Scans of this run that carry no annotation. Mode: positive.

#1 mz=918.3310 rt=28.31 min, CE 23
strong (>30%): 325.1124 219.7394 506.3348 187.1387 160.5264

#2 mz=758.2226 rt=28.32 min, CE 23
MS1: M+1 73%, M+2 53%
strong (>30%): 299.0617 503.1071 429.0882 415.0357 355.0701 359.0293
medium (5-30%): 281.0507 239.0952 225.0430 221.0849 758.2180 167.0559 295.1033 149.0450 112.9475 157.8697 314.7729

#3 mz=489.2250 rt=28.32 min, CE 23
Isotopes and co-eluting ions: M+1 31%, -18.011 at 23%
strong (>30%): 489.2247
medium (5-30%): 318.9204 224.1138 427.5121 293.9510 59.9996 290.7194 114.8736

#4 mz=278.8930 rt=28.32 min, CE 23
strong (>30%): 222.0381 149.1650 59.0361 248.0156 137.1577

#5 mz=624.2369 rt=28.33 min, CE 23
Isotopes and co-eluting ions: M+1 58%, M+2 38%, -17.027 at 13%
strong (>30%): 295.1025 238.9505 584.5836 574.9347 407.4050 496.1208 221.0382

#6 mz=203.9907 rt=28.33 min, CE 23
strong (>30%): 203.9908
medium (5-30%): 88.9782 127.9392 132.9740

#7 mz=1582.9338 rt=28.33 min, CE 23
strong (>30%): 810.3225 1001.6602 1314.7423 1443.3842 161.0369

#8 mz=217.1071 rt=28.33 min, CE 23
strong (>30%): 217.1061
medium (5-30%): 170.1929

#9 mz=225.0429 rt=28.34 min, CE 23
strong (>30%): 64.7517 133.6005 71.2165 88.7733 86.9730 101.7502 58.6718

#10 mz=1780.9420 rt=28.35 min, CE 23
strong (>30%): 1235.5675 763.6624 1496.3898 354.3472 458.7029 632.5180 228.6433 231.3135

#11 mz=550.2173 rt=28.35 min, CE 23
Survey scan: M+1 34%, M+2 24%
strong (>30%): 447.6941 63.0624 68.0567 105.8558 108.1049 292.1768

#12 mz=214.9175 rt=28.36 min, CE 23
strong (>30%): 214.9175 113.9208

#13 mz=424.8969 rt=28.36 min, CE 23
strong (>30%): 82.1712 405.5426 50.0674 133.6403 74.5835 372.9191 53.2664 75.7969 51.7710 93.4845 62.3333

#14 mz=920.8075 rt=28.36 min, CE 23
strong (>30%): 774.7702 584.6138 575.3602 151.1291 414.1640 652.1216 164.8781

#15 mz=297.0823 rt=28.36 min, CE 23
strong (>30%): 244.8486 171.0314 61.0151 102.8716 222.2073

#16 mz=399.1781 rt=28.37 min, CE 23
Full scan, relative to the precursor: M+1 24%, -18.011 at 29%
strong (>30%): 399.1776
weak (<5%): 161.1639 283.1170 388.8132 125.9638 151.8832

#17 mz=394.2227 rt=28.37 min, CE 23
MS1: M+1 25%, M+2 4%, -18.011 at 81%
strong (>30%): 110.1258 315.9202 89.9474

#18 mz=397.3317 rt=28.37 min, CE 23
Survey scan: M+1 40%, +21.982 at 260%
strong (>30%): 397.3310 202.0660 102.8488 54.0287 268.1561

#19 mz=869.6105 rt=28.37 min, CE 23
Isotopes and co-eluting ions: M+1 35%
strong (>30%): 708.5427 869.6130
medium (5-30%): 107.9667 203.1588 359.4065 616.8093 271.0449 700.0931 779.1602

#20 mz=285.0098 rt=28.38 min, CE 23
strong (>30%): 100.0362 264.1263

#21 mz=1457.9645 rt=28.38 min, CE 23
strong (>30%): 281.7204 162.0417 642.1873 621.2933 214.1981 363.8867 264.9014

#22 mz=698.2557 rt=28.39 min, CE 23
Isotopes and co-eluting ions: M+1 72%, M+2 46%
strong (>30%): 295.1037 239.0940 369.1225 202.0656 549.0122 595.1786 225.0435 508.1442 124.0076 99.1388 122.0505

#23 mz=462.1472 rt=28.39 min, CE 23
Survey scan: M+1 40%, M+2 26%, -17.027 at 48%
strong (>30%): 280.7798 58.6484 121.5904 155.6580 75.1534 68.3544 68.7824 91.6527 184.2418 95.8674 93.4450 88.7338

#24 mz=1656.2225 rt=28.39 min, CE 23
strong (>30%): 202.0888 952.4487 1447.1165 852.1270 771.1793 309.6244 180.1723 282.9706 607.5651 289.9113 588.8991 452.2068

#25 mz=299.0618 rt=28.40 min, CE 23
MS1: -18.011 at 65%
strong (>30%): 299.0612 99.9753 114.0452 105.8654

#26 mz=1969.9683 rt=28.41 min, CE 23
strong (>30%): 902.0844 506.7193 867.6091 173.7050 164.1337 1705.7169 355.0206

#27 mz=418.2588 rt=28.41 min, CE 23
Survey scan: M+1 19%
strong (>30%): 364.9682 214.0267 301.1959 310.8891

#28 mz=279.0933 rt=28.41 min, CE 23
strong (>30%): 279.0931 202.0656
medium (5-30%): 253.7992 94.9269 56.0250

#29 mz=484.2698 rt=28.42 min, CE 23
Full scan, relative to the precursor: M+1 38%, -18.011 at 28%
strong (>30%): 484.2743 123.9357 393.8944 187.7814

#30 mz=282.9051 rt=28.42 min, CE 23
strong (>30%): 118.9998 70.6327 70.4011 62.4614

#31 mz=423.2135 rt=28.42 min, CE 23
strong (>30%): 423.2139
medium (5-30%): 63.9964 57.9328 80.9836 61.0227 224.1729 212.9818

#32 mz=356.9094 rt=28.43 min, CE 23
strong (>30%): 287.0074 183.7768 220.0063 67.9483

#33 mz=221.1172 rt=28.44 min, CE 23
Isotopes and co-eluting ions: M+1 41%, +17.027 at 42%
strong (>30%): 221.1175 90.9766
medium (5-30%): 202.0656 201.8049

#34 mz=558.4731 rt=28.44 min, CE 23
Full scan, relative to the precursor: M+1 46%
strong (>30%): 202.0657 279.3139 538.7220 518.4487 253.7481 383.9622 161.0408 96.0769

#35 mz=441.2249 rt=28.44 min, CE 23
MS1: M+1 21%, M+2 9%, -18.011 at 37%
strong (>30%): 441.2241
medium (5-30%): 396.8704
weak (<5%): 437.4919 202.7964 70.0144 395.0366

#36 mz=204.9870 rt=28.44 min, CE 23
strong (>30%): 204.9867
medium (5-30%): 88.9782 76.6364 166.2192 48.7579 47.8544 60.6209

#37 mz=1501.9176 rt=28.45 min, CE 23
strong (>30%): 480.3927 202.4512 1106.3671 312.3446 671.5909 355.6989 550.7319 737.0292 784.0562 185.1096 306.1159 320.0429 222.2910

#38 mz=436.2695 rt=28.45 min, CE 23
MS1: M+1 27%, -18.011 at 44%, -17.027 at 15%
strong (>30%): 98.9965 72.0656 140.9659 204.9809 86.9731 199.1517 261.7841

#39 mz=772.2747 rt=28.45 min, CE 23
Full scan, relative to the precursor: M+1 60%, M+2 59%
strong (>30%): 239.0950 140.0348 221.0853 717.1329 347.7711 524.8177 123.9165 509.4066 107.9666 486.9813

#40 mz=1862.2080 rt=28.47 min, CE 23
strong (>30%): 642.3264 179.6098 170.5015 518.7560 225.1435 206.2273 208.0955 487.0845 192.0071 213.6546 220.1872 183.3456 156.3718 346.1122

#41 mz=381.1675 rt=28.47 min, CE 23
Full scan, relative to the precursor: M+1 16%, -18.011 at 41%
strong (>30%): 381.1666
medium (5-30%): 60.0234 136.0788 350.1603

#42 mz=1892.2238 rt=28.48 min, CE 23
strong (>30%): 1831.9886 235.1628 228.0971 976.8683 1141.7610 186.4446 340.4038 168.6160 237.8877 421.0011 152.7423 542.2277 157.1212

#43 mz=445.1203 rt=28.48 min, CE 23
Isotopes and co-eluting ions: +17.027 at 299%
strong (>30%): 359.0272 151.0661 230.0544 290.8407 87.9665

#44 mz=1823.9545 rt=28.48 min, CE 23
strong (>30%): 362.1656 783.9090 416.3138 224.6555 526.3707 178.1257 217.5106 469.0417 372.2621

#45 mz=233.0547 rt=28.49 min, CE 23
strong (>30%): 233.0544
medium (5-30%): 54.6160 55.7164 165.2210 62.8076 97.1881 74.1301 51.6937 54.0879 82.6834 104.4581 65.8049 50.2673

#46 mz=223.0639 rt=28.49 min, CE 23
strong (>30%): 223.0636
medium (5-30%): 113.8895 72.0518

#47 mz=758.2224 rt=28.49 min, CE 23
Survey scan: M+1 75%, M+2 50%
strong (>30%): 299.0620 429.0888 503.1083 359.0276 415.0365 355.0699
medium (5-30%): 281.0506 239.0953 221.0845 225.0432 341.0170 149.0448 295.1032 167.0556 688.0015
weak (<5%): 469.3942 666.1504 273.2040 369.9233 88.8641

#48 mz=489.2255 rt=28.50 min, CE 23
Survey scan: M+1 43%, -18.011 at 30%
strong (>30%): 489.2233
medium (5-30%): 152.0839 223.9977 152.0438 198.0192 91.0807 351.0782

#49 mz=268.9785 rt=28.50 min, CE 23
strong (>30%): 81.9661 199.9385 86.0948 217.1773 214.7602 103.1042 84.0132 79.9127

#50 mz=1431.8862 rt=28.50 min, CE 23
strong (>30%): 176.9534 1391.0890 848.8963 180.2639

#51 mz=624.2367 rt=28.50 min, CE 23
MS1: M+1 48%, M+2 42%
strong (>30%): 239.0955 295.1038 318.6812 84.0690 241.8660 523.7549 181.1013 585.1177 426.4536 369.1220 78.1134

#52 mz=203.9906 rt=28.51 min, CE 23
strong (>30%): 203.9903
medium (5-30%): 87.0490 53.0202

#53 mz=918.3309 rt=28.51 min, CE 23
strong (>30%): 429.5007 835.9650 351.9594

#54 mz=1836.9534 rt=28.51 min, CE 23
strong (>30%): 1156.3711 1027.5442 396.2218 155.8636 184.9869 190.5787 802.5640 177.7896 871.6263 170.2434

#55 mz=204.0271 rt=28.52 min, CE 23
strong (>30%): 204.0268
medium (5-30%): 140.1045 177.8603 49.9065 182.8842 80.0975

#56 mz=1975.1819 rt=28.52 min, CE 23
strong (>30%): 523.7250 201.8351 598.6581 259.5823 313.7617 152.7866 420.6190 529.2824 151.6641 584.2502 369.8130 749.3227

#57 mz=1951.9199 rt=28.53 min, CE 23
strong (>30%): 1652.0759 216.9028 877.2664 228.9846 261.9129 618.6337 524.6121 344.1638 257.3410 483.4908 240.1909 161.6297 166.6886 802.3324 376.7040 434.4736 365.7562

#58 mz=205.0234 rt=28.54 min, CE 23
strong (>30%): 205.0232
medium (5-30%): 88.9780 176.9924 56.0137 99.9377

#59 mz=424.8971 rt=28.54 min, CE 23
strong (>30%): 166.7995 279.0721 261.9823 215.0872 120.8634

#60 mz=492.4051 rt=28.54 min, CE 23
strong (>30%): 439.8944 223.7891 104.9807 228.9823 339.9596 228.0405 83.9967 272.1732

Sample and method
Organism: Homo sapiens
Instrument: Thermo Orbitrap Exploris 240
Preparation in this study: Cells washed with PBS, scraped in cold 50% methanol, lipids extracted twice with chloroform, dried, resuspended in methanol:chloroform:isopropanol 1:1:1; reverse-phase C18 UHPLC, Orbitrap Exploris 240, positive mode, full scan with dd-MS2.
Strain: HFF-hTERT fibroblasts
Material: cultured fibroblast cells
Treatment: HCMV infection (TB40/E-GFP)
Time: 72 hours post infection
Title: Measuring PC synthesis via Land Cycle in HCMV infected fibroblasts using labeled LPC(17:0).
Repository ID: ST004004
